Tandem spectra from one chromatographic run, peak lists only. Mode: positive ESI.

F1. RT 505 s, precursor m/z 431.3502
Mass         Height
109.0969     500
123.0436     349
123.1093     329
127.0467     280
165.0478     329
189.1140     274
203.1061     287
217.0020     253
225.0499     335
235.1316     267
243.9516     274
249.1140     267
263.1211     315
275.0104     287
277.1322     322
287.2434     246
311.3007     363
318.1804     301
334.2039     287
354.2267     253
361.2226     274
373.2280     246
373.3019     280
387.2752     342
404.1326     280
416.2858     246
428.3019     294
431.3470     999

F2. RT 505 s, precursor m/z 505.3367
Mass         Height
123.1159     267
167.0637     223
237.1085     346
257.1026     259
265.1816     206
269.1472     188
293.1325     215
296.1525     202
305.1838     188
306.8620     188
331.2271     206
335.1543     197
349.8443     232
371.1674     250
373.2344     276
387.1620     193
400.3007     223
403.2608     188
404.1806     197
414.3268     188
415.3159     289
417.3748     193
443.2460     219
474.8219     219
502.4054     267
503.3362     434
503.4037     250
505.3324     999

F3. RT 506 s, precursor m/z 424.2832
Mass         Height
123.0453     283
123.1115     237
125.0536     306
127.1096     289
175.1441     254
197.0535     341
202.9331     277
207.1424     289
209.0488     231
210.0110     294
219.0209     283
219.1387     318
220.9296     352
225.1306     335
226.9499     243
237.1116     231
254.9085     283
260.0278     231
261.0719     289
283.1352     323
295.1939     999
298.2338     266
311.1759     231
313.2005     549
315.1841     237
403.2689     335
405.1736     277
421.3487     312

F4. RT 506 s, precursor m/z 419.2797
Mass         Height
105.0727     787
123.1159     620
138.0429     636
144.9578     757
150.0190     620
151.0372     697
154.0558     606
169.0763     712
189.0456     772
193.1062     787
195.1027     787
235.1375     590
252.1294     681
263.1548     560
273.1455     697
291.2206     560
293.9066     697
305.1247     772
313.2054     999
315.1452     712
315.2230     590
331.2131     651
333.1388     560
359.1772     757
361.2586     666
375.2482     681
377.2016     651
399.2541     575

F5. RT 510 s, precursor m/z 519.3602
Mass         Height
119.0861     484
125.0246     555
129.0828     414
195.1026     474
205.1192     434
206.1553     414
225.0559     404
238.1884     474
239.9517     424
241.0722     484
263.0210     515
264.1164     444
286.0639     525
291.1560     404
305.1385     464
317.2013     404
319.1325     424
333.2041     474
337.0589     434
349.2733     424
368.9556     434
391.3163     414
393.1689     414
419.2513     454
445.3261     414
457.3815     424
517.2701     464
517.3853     999

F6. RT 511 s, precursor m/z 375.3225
Mass         Height
109.1051     617
123.0782     588
127.0802     764
136.9528     500
137.0553     676
169.0242     529
175.0359     690
177.0878     573
179.0691     602
196.0348     764
209.1175     690
224.1727     911
271.1685     676
277.1728     632
278.8919     529
281.1133     544
307.1475     514
315.2083     544
316.1454     588
317.1654     690
319.1783     720
329.1651     720
335.0919     529
349.2245     617
372.8226     602
373.2151     881
373.3108     544
375.3206     999

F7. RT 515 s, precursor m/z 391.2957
Mass         Height
95.0891      307
125.0936     327
149.0259     274
149.1353     261
157.0194     307
161.0906     261
170.9967     248
178.9894     294
182.9869     248
193.0812     281
214.9194     287
277.1366     248
301.1758     248
301.2121     294
306.2415     248
317.2579     287
321.1123     242
323.2057     274
329.1727     235
331.1798     229
331.2668     281
333.2766     287
335.2598     327
361.2735     281
363.2547     340
365.2603     294
389.2487     999
389.2959     548

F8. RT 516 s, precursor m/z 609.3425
Mass         Height
131.1098     333
139.1510     262
155.0826     347
189.1658     333
191.1804     283
235.0960     340
256.1809     276
267.1459     319
279.1281     290
281.1001     269
291.1931     283
296.1694     376
306.1497     312
307.1602     418
307.1830     290
319.2207     305
327.1679     312
330.8792     290
352.1281     276
373.1688     269
375.2131     276
395.1602     283
420.2821     262
502.8806     432
511.2884     262
513.6042     298
607.3926     369
609.3372     999

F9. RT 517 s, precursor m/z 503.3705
Mass         Height
117.0834     290
125.0958     338
149.0867     290
182.1237     290
193.1698     405
193.9922     358
213.0474     331
220.9336     310
230.1090     358
235.1279     459
291.2272     304
309.1988     297
333.2004     560
333.2668     479
347.2527     310
356.2860     344
362.8262     364
377.2594     310
404.2805     317
417.3259     344
443.4051     378
445.2510     310
446.3310     338
469.3289     304
479.7612     324
501.2599     324
501.3893     729
503.3692     999

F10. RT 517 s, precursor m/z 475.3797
Mass         Height
123.0364     305
123.1159     368
181.0885     340
207.1423     319
249.1108     270
262.1469     395
267.0712     284
269.1373     326
299.1329     284
304.1658     270
325.1444     340
355.9968     326
359.1922     305
387.3224     284
403.2367     402
405.2535     333
414.3428     291
417.1877     312
418.2412     326
419.3124     312
429.2861     375
434.3698     270
455.3448     368
457.2958     326
458.7147     291
473.2037     493
473.3518     812
475.3727     999

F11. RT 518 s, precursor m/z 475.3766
Mass         Height
89.0603      354
123.1179     303
144.0579     284
163.1151     258
237.0835     297
246.0758     264
249.1792     271
251.1659     316
263.0948     277
263.2046     297
265.1034     309
277.1329     367
333.2193     284
339.2249     303
369.3029     367
375.2821     251
399.2533     309
401.2681     322
405.3450     258
415.3530     438
447.1969     258
457.2939     290
457.3594     258
459.2768     277
472.8843     284
473.3467     612
473.4003     728
475.3756     999

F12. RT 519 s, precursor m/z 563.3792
Mass         Height
117.0918     317
121.1036     252
123.0406     242
158.9655     263
171.1031     236
203.1057     242
221.1198     269
223.1290     252
305.1797     242
333.2773     295
335.1099     258
346.1922     236
373.2222     290
385.2330     252
407.2506     231
429.3311     279
433.3036     269
448.7597     236
465.4437     311
471.4226     295
475.3650     226
503.4023     247
529.4385     236
559.8028     231
560.3350     328
561.3488     419
561.4038     392
563.3729     999

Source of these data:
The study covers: Acropora, Porites
Instrument: maXis
Transect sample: D
Setting: Millennium island
Material: coral or algae tissue disc
Extract: 70% methanol
Method: maXis qTOF positive mode
Data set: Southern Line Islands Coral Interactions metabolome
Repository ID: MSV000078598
